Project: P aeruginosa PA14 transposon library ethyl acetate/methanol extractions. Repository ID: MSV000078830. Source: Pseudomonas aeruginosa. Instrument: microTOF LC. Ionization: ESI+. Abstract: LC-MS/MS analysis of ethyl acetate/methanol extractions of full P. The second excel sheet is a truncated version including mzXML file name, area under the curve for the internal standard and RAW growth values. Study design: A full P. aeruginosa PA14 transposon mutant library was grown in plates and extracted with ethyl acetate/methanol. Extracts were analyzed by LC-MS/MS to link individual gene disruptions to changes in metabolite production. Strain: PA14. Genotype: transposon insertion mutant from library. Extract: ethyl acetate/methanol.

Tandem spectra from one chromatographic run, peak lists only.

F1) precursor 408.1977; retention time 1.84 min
BEGIN PEAKS
(119.0528 7)
(136.0785 13)
(141.1025 8)
(158.0822 8)
(169.1107 7)
(171.0975 7)
(171.1558 8)
(196.1115 10)
(211.1405 13)
(213.1283 13)
(218.1280 8)
(227.1049 8)
(231.1376 8)
(244.1222 18)
(245.1121 100)
(246.1196 9)
(268.0375 10)
(280.1402 8)
(293.1318 9)
(296.1624 8)
(315.1031 7)
(328.1219 6)
END PEAKS

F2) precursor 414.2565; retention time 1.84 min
BEGIN PEAKS
(70.0638 19)
(84.0807 14)
(96.0442 10)
(98.0988 10)
(135.0661 9)
(143.1236 16)
(144.1013 9)
(147.0764 72)
(166.0660 10)
(169.0527 9)
(187.0693 12)
(198.1160 11)
(203.0991 13)
(213.1243 34)
(215.1299 8)
(226.1166 20)
(227.1061 43)
(244.1301 100)
(245.1328 25)
(248.1053 9)
(255.0912 10)
(269.1447 10)
END PEAKS

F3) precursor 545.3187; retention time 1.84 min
BEGIN PEAKS
(119.0831 24)
(155.0754 9)
(188.0687 9)
(195.0772 15)
(199.1052 9)
(202.1163 12)
(203.0988 15)
(204.1178 6)
(213.0954 8)
(215.1397 100)
(216.1426 16)
(217.0989 5)
(230.1161 60)
(231.0986 5)
(245.0675 6)
(285.1443 10)
(298.1731 7)
(303.1354 7)
(316.1866 34)
(331.1638 10)
(332.1554 7)
(352.1096 6)
END PEAKS

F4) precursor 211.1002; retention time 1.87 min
BEGIN PEAKS
(70.0677 5)
(73.0326 2)
(83.0146 2)
(84.0807 3)
(98.0912 4)
(110.0739 7)
(138.1277 3)
(139.1408 3)
(140.0520 5)
(153.0659 5)
(156.0679 3)
(157.0660 3)
(167.0531 3)
(168.0697 100)
(169.0739 5)
(181.0853 5)
(182.0815 11)
(183.0946 20)
(184.0910 3)
(193.1327 4)
(196.0619 16)
(197.0706 7)
END PEAKS

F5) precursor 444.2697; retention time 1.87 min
BEGIN PEAKS
(86.0961 10)
(116.0771 5)
(130.0508 9)
(135.0661 3)
(147.0770 47)
(148.0826 5)
(169.1386 8)
(173.1293 31)
(185.1653 5)
(197.1277 4)
(198.1358 5)
(201.1217 6)
(213.0911 13)
(214.1286 5)
(227.1004 13)
(228.1041 9)
(230.1153 38)
(231.1080 7)
(244.1292 100)
(245.1371 13)
(251.1364 3)
(285.1269 3)
END PEAKS

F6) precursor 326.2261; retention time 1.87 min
BEGIN PEAKS
(70.0686 5)
(86.0972 5)
(87.0996 5)
(88.0419 5)
(98.0597 6)
(111.0754 6)
(116.0674 33)
(119.0528 5)
(127.0481 8)
(130.0543 6)
(183.1479 19)
(184.1429 5)
(185.0522 6)
(190.0312 16)
(197.1303 7)
(200.0405 8)
(209.1107 5)
(211.1344 6)
(213.1248 100)
(214.1259 18)
(267.1095 6)
(304.1682 6)
END PEAKS

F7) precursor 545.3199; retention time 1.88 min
BEGIN PEAKS
(119.0816 21)
(171.1123 10)
(178.0498 7)
(185.0912 10)
(195.0767 22)
(199.1093 11)
(202.1229 6)
(203.1069 6)
(213.0880 30)
(215.1404 77)
(216.1495 7)
(230.1136 100)
(231.1163 13)
(244.1255 8)
(252.1009 11)
(287.1293 6)
(298.1786 11)
(313.1515 9)
(314.1388 8)
(316.1854 23)
(331.1603 21)
(332.1500 10)
END PEAKS

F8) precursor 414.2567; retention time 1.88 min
BEGIN PEAKS
(70.0672 11)
(86.0972 3)
(110.0634 3)
(130.0487 6)
(143.1179 11)
(145.0515 2)
(147.0768 40)
(153.1369 2)
(183.1323 3)
(198.1227 5)
(212.1170 3)
(213.1250 12)
(214.1362 5)
(215.1447 3)
(226.1179 8)
(227.1049 21)
(228.1049 2)
(244.1288 100)
(245.1320 5)
(246.1277 5)
(248.1354 3)
(302.1263 4)
END PEAKS

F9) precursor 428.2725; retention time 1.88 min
BEGIN PEAKS
(70.0697 7)
(124.1197 6)
(130.0495 8)
(147.0794 31)
(157.1285 7)
(183.1496 12)
(192.0801 5)
(196.1115 5)
(197.0140 5)
(197.1328 12)
(217.1151 18)
(227.1015 18)
(244.1313 100)
(245.1304 10)
(246.1144 6)
(251.1364 6)
(259.0870 6)
(263.1140 6)
(288.0576 6)
(314.1783 12)
(326.0583 6)
(332.1868 5)
END PEAKS

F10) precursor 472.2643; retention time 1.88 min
BEGIN PEAKS
(70.0677 22)
(150.0840 13)
(180.1124 42)
(181.0958 100)
(183.1149 67)
(199.1040 11)
(207.0971 14)
(208.1094 73)
(209.0983 49)
(210.1027 15)
(226.1192 15)
(227.1075 14)
(229.1193 53)
(244.1261 21)
(261.1206 26)
(338.1356 10)
(339.1387 12)
(344.1783 13)
(355.1628 54)
(372.1528 11)
(438.2287 12)
(454.2278 37)
END PEAKS

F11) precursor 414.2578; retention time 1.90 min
BEGIN PEAKS
(70.0648 4)
(86.0972 10)
(98.0617 2)
(115.0944 3)
(116.0743 2)
(130.0519 7)
(143.1184 11)
(144.1211 2)
(147.0766 55)
(157.0580 2)
(171.1549 5)
(183.1525 3)
(197.0766 2)
(199.1039 2)
(211.1433 3)
(213.1253 6)
(226.1211 5)
(227.1018 19)
(228.1062 6)
(244.1299 100)
(245.1325 12)
(266.1103 3)
END PEAKS

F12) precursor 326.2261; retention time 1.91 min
BEGIN PEAKS
(70.0677 6)
(84.0398 4)
(86.0936 5)
(116.0733 9)
(117.0790 4)
(120.0842 5)
(146.0280 5)
(152.1210 4)
(166.1152 4)
(169.1272 5)
(172.0407 5)
(183.1474 10)
(190.0333 10)
(197.1302 3)
(209.1107 4)
(211.1441 3)
(213.1223 100)
(214.1247 13)
(215.1411 13)
(217.0935 3)
(229.1456 6)
(244.1685 5)
END PEAKS

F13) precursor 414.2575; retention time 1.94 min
BEGIN PEAKS
(70.0668 11)
(86.0983 13)
(101.0744 2)
(115.0332 2)
(115.0879 2)
(116.0678 2)
(127.0844 3)
(130.0515 19)
(136.0832 2)
(143.1194 17)
(147.0779 51)
(148.0823 4)
(197.1309 3)
(198.1221 3)
(199.1183 4)
(213.1255 28)
(214.1331 8)
(216.1280 3)
(227.1026 13)
(244.1316 100)
(245.1355 10)
(261.1222 2)
END PEAKS

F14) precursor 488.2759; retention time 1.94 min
BEGIN PEAKS
(70.0592 9)
(86.0975 10)
(120.0821 31)
(126.0518 15)
(147.0794 13)
(171.0781 14)
(181.0897 11)
(182.0467 31)
(195.1118 8)
(199.0750 8)
(217.1355 46)
(218.1365 11)
(226.1172 8)
(227.1078 12)
(229.1567 88)
(240.1005 8)
(244.1312 100)
(245.1287 37)
(246.1350 9)
(258.1164 10)
(341.1849 64)
(342.1900 11)
END PEAKS

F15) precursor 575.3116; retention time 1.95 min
BEGIN PEAKS
(98.0662 7)
(120.0846 22)
(195.1166 11)
(198.1233 12)
(213.1254 8)
(216.1007 13)
(217.1345 70)
(226.1252 30)
(227.1247 10)
(234.1088 14)
(244.1356 20)
(245.1282 36)
(261.1253 13)
(263.1044 8)
(313.1580 8)
(322.1121 8)
(323.1782 11)
(331.1624 61)
(342.1827 9)
(428.2144 100)
(429.2054 25)
(433.9839 9)
END PEAKS

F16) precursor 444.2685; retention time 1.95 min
BEGIN PEAKS
(70.0675 9)
(86.0975 11)
(130.0537 9)
(136.0758 4)
(143.1239 4)
(147.0817 17)
(173.1259 23)
(197.0683 6)
(199.1021 3)
(213.1237 10)
(227.1065 9)
(229.1463 4)
(230.1158 11)
(231.0966 12)
(232.0986 5)
(233.0998 4)
(242.1088 4)
(244.1299 100)
(245.1285 7)
(255.1733 4)
(318.1890 4)
(350.1637 4)
END PEAKS

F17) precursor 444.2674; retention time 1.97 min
BEGIN PEAKS
(70.0686 8)
(86.0977 45)
(120.0777 6)
(126.1020 6)
(130.0546 6)
(147.0764 22)
(168.0905 6)
(171.0819 9)
(173.1282 29)
(196.0676 7)
(201.1193 6)
(213.1124 8)
(226.1174 6)
(227.1007 19)
(229.1246 8)
(230.1124 8)
(231.1125 6)
(244.1300 100)
(245.1304 14)
(254.0954 6)
(263.1150 8)
(435.2467 6)
END PEAKS

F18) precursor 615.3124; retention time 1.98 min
BEGIN PEAKS
(129.1069 8)
(139.0825 3)
(150.0557 3)
(181.0943 5)
(195.1152 4)
(205.1007 3)
(209.0937 8)
(222.1257 5)
(227.1013 4)
(240.1364 11)
(244.1261 2)
(247.1145 100)
(248.1134 14)
(249.1115 6)
(268.1352 2)
(286.1410 3)
(333.1592 3)
(351.1668 11)
(352.1646 2)
(369.1771 17)
(376.1524 2)
(438.2360 2)
END PEAKS

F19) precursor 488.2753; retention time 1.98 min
BEGIN PEAKS
(70.0688 20)
(102.0573 9)
(116.0748 9)
(120.0844 13)
(126.0560 7)
(129.0681 10)
(130.0497 8)
(147.0780 35)
(182.0444 27)
(195.1094 19)
(198.1257 16)
(215.1383 13)
(217.1329 51)
(218.1288 8)
(229.1559 80)
(241.0856 9)
(244.1294 100)
(245.1297 51)
(246.1335 19)
(263.0765 9)
(339.1732 15)
(341.1845 67)
END PEAKS

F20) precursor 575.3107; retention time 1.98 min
BEGIN PEAKS
(120.0846 11)
(157.0666 6)
(173.1250 7)
(187.1048 11)
(198.1285 12)
(216.1025 12)
(217.1333 77)
(218.1382 6)
(226.1248 9)
(227.1072 7)
(234.1172 9)
(236.1167 7)
(245.1298 44)
(272.1236 7)
(313.1500 8)
(314.1339 9)
(323.1763 7)
(331.1618 30)
(345.1545 7)
(428.2163 100)
(429.2211 28)
(442.1486 7)
END PEAKS

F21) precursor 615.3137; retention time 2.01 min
BEGIN PEAKS
(84.0810 3)
(129.1051 12)
(150.0599 7)
(181.1026 4)
(195.1159 3)
(209.0950 10)
(213.0898 3)
(222.1261 11)
(240.1360 9)
(247.1139 100)
(248.1175 11)
(249.1101 4)
(286.1422 4)
(323.1736 3)
(351.1668 10)
(358.1481 3)
(359.1473 3)
(369.1757 15)
(370.1789 2)
(386.1634 2)
(466.2301 3)
(521.2723 3)
END PEAKS

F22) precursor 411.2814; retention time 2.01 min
BEGIN PEAKS
(72.0815 4)
(111.0758 3)
(116.0714 10)
(148.0613 2)
(152.0981 3)
(153.1030 3)
(158.0587 2)
(171.1494 13)
(175.1020 3)
(182.0823 4)
(198.1257 3)
(201.1245 3)
(203.1271 3)
(210.0897 3)
(213.1258 100)
(214.1281 16)
(215.1361 2)
(235.1188 3)
(244.1365 9)
(287.1724 4)
(297.1076 3)
(349.0795 3)
END PEAKS

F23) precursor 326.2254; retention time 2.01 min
BEGIN PEAKS
(70.0665 21)
(86.0967 12)
(98.0664 5)
(102.0573 4)
(116.0691 16)
(139.0887 4)
(166.0995 4)
(174.0454 5)
(183.1446 11)
(184.1498 4)
(190.0369 10)
(191.0311 4)
(211.0794 4)
(211.1476 6)
(213.1258 100)
(214.1293 10)
(215.1433 10)
(216.1189 4)
(218.1433 4)
(229.1578 8)
(276.1714 6)
(294.1595 4)
END PEAKS

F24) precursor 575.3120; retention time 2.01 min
BEGIN PEAKS
(70.0617 9)
(71.0692 9)
(113.0730 11)
(120.0806 26)
(195.1181 16)
(215.1417 11)
(216.1061 14)
(217.1323 59)
(218.1373 25)
(226.1202 45)
(234.1169 23)
(244.1238 14)
(245.1277 37)
(263.1150 11)
(314.1421 9)
(323.1657 11)
(331.1617 84)
(332.1645 15)
(428.2176 100)
(429.2196 23)
(430.2083 11)
(440.3010 9)
END PEAKS

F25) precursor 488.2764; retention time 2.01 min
BEGIN PEAKS
(70.0666 19)
(120.0839 35)
(129.0609 7)
(147.0794 14)
(181.1007 7)
(185.1136 7)
(189.1067 7)
(201.1470 9)
(209.1023 9)
(213.1588 7)
(217.1341 38)
(218.1434 12)
(223.0703 10)
(225.1262 6)
(229.1533 21)
(244.1305 100)
(245.1259 39)
(246.1370 8)
(297.1955 8)
(341.1812 63)
(342.1831 21)
(475.9279 9)
END PEAKS

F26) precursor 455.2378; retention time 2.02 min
BEGIN PEAKS
(70.0585 6)
(84.0462 6)
(129.0655 9)
(167.0867 4)
(169.1367 11)
(181.0999 6)
(182.0995 7)
(183.1126 7)
(195.0738 7)
(199.0990 6)
(211.1426 13)
(213.0887 10)
(215.1407 100)
(216.1402 8)
(227.1021 4)
(241.0886 6)
(245.1218 4)
(310.1457 4)
(311.2017 4)
(326.7045 4)
(371.7654 5)
(414.0751 5)
END PEAKS

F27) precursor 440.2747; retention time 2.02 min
BEGIN PEAKS
(70.0680 15)
(139.0887 31)
(167.0817 27)
(181.0962 19)
(183.1541 38)
(184.1155 22)
(195.0778 41)
(196.0669 53)
(197.1358 13)
(211.1451 49)
(212.1042 100)
(213.1151 17)
(225.1217 12)
(229.1564 64)
(230.1185 26)
(244.1570 17)
(264.1382 34)
(310.1379 25)
(326.2122 30)
(327.1665 55)
(375.0292 16)
(392.1555 15)
END PEAKS

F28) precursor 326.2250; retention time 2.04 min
BEGIN PEAKS
(70.0654 12)
(86.0952 9)
(98.0566 3)
(116.0728 20)
(130.0547 3)
(146.0265 5)
(155.1553 3)
(158.1388 3)
(163.0089 3)
(172.0414 5)
(175.1148 5)
(180.1180 3)
(183.1532 11)
(190.0333 7)
(209.0981 3)
(211.0052 3)
(211.1295 3)
(212.9957 3)
(213.1256 100)
(214.1246 11)
(215.1391 10)
(229.1570 6)
END PEAKS

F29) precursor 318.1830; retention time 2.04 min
BEGIN PEAKS
(70.0675 24)
(71.0691 20)
(102.0939 30)
(120.0798 22)
(124.1201 13)
(136.0920 12)
(153.1024 33)
(160.0750 17)
(173.0926 17)
(181.0945 19)
(203.1218 16)
(209.0845 14)
(217.1296 12)
(227.1192 31)
(228.1187 13)
(231.0803 13)
(235.1187 15)
(244.1698 66)
(255.1146 24)
(294.0502 13)
(300.1696 100)
(301.1774 35)
END PEAKS

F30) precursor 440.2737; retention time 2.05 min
BEGIN PEAKS
(167.0816 37)
(171.0795 15)
(183.1498 53)
(184.1074 22)
(185.1071 17)
(195.0793 28)
(196.0615 49)
(200.1404 12)
(211.1462 27)
(212.1039 100)
(213.0958 31)
(226.1516 11)
(229.1525 42)
(230.1150 40)
(231.1107 11)
(282.1475 9)
(309.1581 10)
(311.1499 10)
(325.1833 10)
(326.2072 22)
(327.1699 47)
(343.1859 9)
END PEAKS
